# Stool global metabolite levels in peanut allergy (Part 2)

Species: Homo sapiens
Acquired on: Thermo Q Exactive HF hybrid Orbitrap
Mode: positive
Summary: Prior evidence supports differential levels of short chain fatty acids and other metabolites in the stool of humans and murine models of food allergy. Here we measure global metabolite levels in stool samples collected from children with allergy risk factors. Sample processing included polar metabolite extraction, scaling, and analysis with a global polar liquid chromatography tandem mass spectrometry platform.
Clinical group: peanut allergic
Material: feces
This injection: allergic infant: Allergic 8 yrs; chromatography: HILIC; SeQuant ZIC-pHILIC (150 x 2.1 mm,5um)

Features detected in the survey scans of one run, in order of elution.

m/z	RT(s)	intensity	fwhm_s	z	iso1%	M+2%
311.2213	214	2.6e5	10	-	-	-
332.2196	214	2.5e5	8	-	-	-
446.2624	214	2.4e5	6	-	-	-
255.1584	214	2.4e5	16	-	-	-
346.2588	214	2.4e5	16	-	-	-
446.2577	214	2.3e5	6	-	-	-
167.1073	214	2.2e5	9	-	-	-
372.2744	214	2.1e5	34	-	-	-
235.1442	214	2.1e5	6	-	-	-
495.3345	214	2.1e5	8	-	-	-
275.1403	214	2.0e5	12	-	-	-
292.1653	214	2.0e5	8	-	-	-
530.3697	214	1.9e5	13	-	-	-
426.3197	214	1.9e5	11	-	-	-
484.3263	214	1.9e5	11	-	-	-
258.1329	214	1.9e5	41	-	-	-
353.2319	214	1.8e5	10	-	-	-
303.1335	214	1.8e5	18	-	-	-
328.2220	214	1.8e5	13	-	-	-
441.2829	214	1.8e5	12	-	-	-
355.2496	214	1.7e5	11	-	-	-
211.1443	214	1.6e5	15	-	-	-
259.1654	214	1.6e5	12	-	-	-
414.2846	214	1.6e5	18	-	-	-
344.2417	214	1.6e5	14	-	-	-
196.1448	214	1.5e5	18	-	-	-
390.2830	214	1.5e5	10	-	-	-
402.2312	214	1.5e5	11	-	-	-
237.1485	214	1.5e5	19	-	-	-
528.3544	214	1.5e5	17	-	-	-
223.1443	214	1.5e5	16	-	-	-
347.2413	214	1.5e5	12	-	-	-
468.3056	214	1.4e5	6	-	-	-
325.2011	214	1.4e5	10	-	-	-
274.1078	214	1.4e5	10	-	-	-
309.1809	216	4.8e5	8	-	-	-
209.1288	216	3.8e5	21	-	-	-
187.1445	216	3.5e5	20	-	-	-
228.1233	216	3.5e5	14	-	-	-
266.1381	216	2.6e5	33	-	-	-
621.2931	216	2.0e5	16	-	-	-
166.0867	216	1.8e5	34	-	-	-
774.4425	216	1.7e5	9	-	-	-
488.2854	216	1.6e5	26	-	-	-
245.1492	216	1.6e5	39	-	-	-
332.2166	216	1.6e5	16	-	-	-
237.1855	216	1.5e5	12	-	-	-
276.1797	216	1.4e5	48	-	-	-
275.1594	216	1.3e5	40	-	-	-
182.0816	218	9.0e5	79	-	-	-
468.2483	218	6.3e5	18	1	22	-
263.1395	218	4.5e5	25	-	-	-
263.1385	218	4.2e5	9	-	-	-
239.1028	218	3.9e5	27	-	-	-
164.0709	218	3.2e5	35	-	-	-
294.1711	218	2.9e5	10	-	-	-
255.1600	218	1.8e5	18	-	-	-
468.2513	220	7.6e5	13	1	18	-
469.2516	220	2.0e5	18	-	-	-
486.2698	220	1.4e5	18	-	-	-
184.1449	221	2.7e5	17	-	-	-
298.1758	221	1.8e5	32	-	-	-
258.0838	223	2.0e5	16	-	-	-
220.1007	223	1.8e5	10	-	-	-
147.0638	223	1.7e5	11	-	-	-
628.3862	223	1.6e5	13	-	-	-
209.1176	225	6.8e5	25	-	-	-
117.1027	225	4.7e5	13	-	-	-
252.1228	225	1.9e5	20	-	-	-
592.3249	225	1.9e5	11	-	-	-
276.1819	225	1.7e5	37	-	-	-
470.2323	225	1.7e5	23	-	-	-
128.1073	225	1.6e5	30	-	-	-
354.1430	225	1.6e5	41	-	-	-
472.2819	225	1.5e5	14	-	-	-
218.1391	225	1.5e5	17	-	-	-
305.1866	226	6.2e5	13	-	-	-
132.1023	226	5.8e5	34	-	-	-
208.0972	226	5.4e5	35	1	9	-
227.1284	226	3.6e5	8	-	-	-
239.1387	226	3.1e5	83	-	-	-
86.0971	226	2.1e5	25	-	-	-
253.1191	226	1.8e5	18	-	-	-
143.1183	228	8.5e5	15	-	-	-
134.0605	228	4.2e5	13	-	-	-
236.1111	228	3.0e5	24	-	-	-
266.1395	228	2.3e5	35	1	28	-
470.2272	228	1.6e5	31	-	-	-
225.0872	228	1.5e5	49	-	-	-
210.0765	230	5.2e5	30	-	-	-
240.1232	230	4.1e5	49	-	-	-
309.0855	230	2.7e5	34	-	-	-
244.0969	230	2.0e5	27	-	-	-
103.0871	230	1.6e5	19	-	-	-
245.1871	230	1.5e5	10	-	-	-
246.1702	231	8.8e5	35	1	11	-
238.0712	231	4.5e5	27	-	-	-
252.1346	231	3.7e5	23	-	-	-
309.0881	231	3.1e5	32	-	-	-
323.1604	232	9.1e5	33	1	12	-
193.1227	232	7.2e5	59	1	11	-
153.0663	232	1.9e5	15	-	-	-
152.1286	232	1.7e5	46	-	-	-
196.1267	232	1.4e5	11	-	-	-
186.1128	234	7.3e5	36	1	8	-
228.1235	234	4.4e5	51	-	-	-
170.0750	234	2.6e5	16	-	-	-
195.1133	234	2.2e5	20	-	-	-
236.0920	234	2.2e5	16	-	-	-
324.1626	234	1.6e5	39	-	-	-
116.0712	234	1.5e5	8	-	-	-
264.0860	234	1.4e5	30	-	-	-
128.1075	234	1.4e5	35	-	-	-
154.0866	234	1.4e5	24	-	-	-
227.1399	234	1.3e5	35	-	-	-
239.1030	235	3.1e5	24	-	-	-
240.1339	235	2.4e5	33	-	-	-
342.1532	235	2.4e5	30	-	-	-
284.1980	235	2.1e5	38	-	-	-
167.9940	235	1.6e5	14	-	-	-
219.1132	235	1.6e5	22	-	-	-
288.1083	237	4.7e5	16	1	13	-
305.1871	238	3.7e5	23	-	-	-
236.0919	238	2.1e5	18	-	-	-
307.1665	239	2.8e5	39	-	-	-
310.1650	239	2.5e5	52	-	-	-
218.1021	239	1.8e5	21	-	-	-
324.1456	239	1.5e5	24	-	-	-
271.0812	242	5.9e5	22	1	11	-
252.1352	242	2.7e5	13	-	-	-
294.1561	242	2.0e5	10	-	-	-
342.1563	242	1.9e5	38	-	-	-
284.1957	242	1.7e5	43	-	-	-
308.1493	244	8.1e5	58	1	13	-
219.0866	244	7.2e5	21	-	-	-
104.0712	244	4.9e5	32	-	-	-
268.1172	244	2.9e5	43	-	-	-
174.0587	244	2.7e5	22	-	-	-
220.1181	244	1.9e5	26	-	-	-
111.0445	244	1.5e5	29	-	-	-
244.0978	245	1.7e5	44	-	-	-
201.0761	248	3.9e5	48	-	-	-
271.0821	248	3.8e5	13	-	-	-
110.0606	248	3.4e5	15	-	-	-
288.1083	248	3.1e5	6	-	-	-
109.0765	248	2.5e5	17	-	-	-
310.1636	248	2.1e5	31	-	-	-
166.0867	248	1.4e5	18	-	-	-
196.0972	250	8.4e5	54	-	-	-
175.1162	250	3.8e5	40	-	-	-
414.0504	250	3.1e5	32	-	-	-
268.1189	250	2.5e5	47	-	-	-
294.1534	250	2.4e5	35	-	-	-
236.1023	250	2.0e5	24	-	-	-
209.1290	250	1.4e5	17	-	-	-
416.0475	251	3.0e5	29	-	-	-
232.1541	251	2.3e5	15	-	-	-
72.0815	251	2.0e5	47	-	-	-
240.0863	251	1.7e5	35	-	-	-
175.1081	251	1.5e5	34	-	-	-
246.1332	251	1.3e5	33	-	-	-
263.1392	252	3.8e5	45	-	-	-
178.0866	252	2.8e5	23	-	-	-
419.0017	252	2.1e5	25	-	-	-
181.0725	252	1.8e5	16	-	-	-
243.1332	252	1.6e5	32	-	-	-
269.1735	252	1.4e5	12	-	-	-
130.0867	253	2.5e5	29	-	-	-
421.0033	253	1.4e5	30	-	-	-
203.0914	255	1.9e5	13	-	-	-
288.1093	255	1.4e5	8	-	-	-
219.0866	256	2.9e5	8	-	-	-
414.0465	256	2.9e5	35	-	-	-
194.0815	256	2.8e5	47	-	-	-
193.0726	256	2.1e5	47	-	-	-
185.0813	256	2.1e5	49	-	-	-
151.0329	256	1.9e5	13	-	-	-
419.0063	256	1.8e5	28	-	-	-
420.9986	256	1.7e5	30	-	-	-
416.0433	257	2.8e5	29	-	-	-
238.0714	258	3.9e5	15	-	-	-
232.1548	258	3.7e5	16	-	-	-
239.1397	258	3.3e5	23	-	-	-
239.1028	258	2.9e5	28	-	-	-
230.1590	258	1.6e5	14	-	-	-
325.1755	260	6.3e5	26	-	-	-
326.1591	260	1.7e5	54	-	-	-
172.0066	260	1.6e5	37	-	-	-
164.0936	261	1.8e5	16	-	-	-
235.1083	262	2.6e5	20	-	-	-
261.1436	262	2.3e5	63	-	-	-
223.1080	262	2.0e5	39	-	-	-
240.0870	262	1.8e5	38	-	-	-
86.0608	262	1.6e5	11	-	-	-
89.1080	262	1.5e5	47	-	-	-
168.0772	262	1.5e5	20	-	-	-
226.1178	262	1.4e5	28	-	-	-
220.1181	262	1.4e5	11	-	-	-
318.2039	262	1.3e5	69	-	-	-
244.1180	263	3.4e5	61	-	-	-
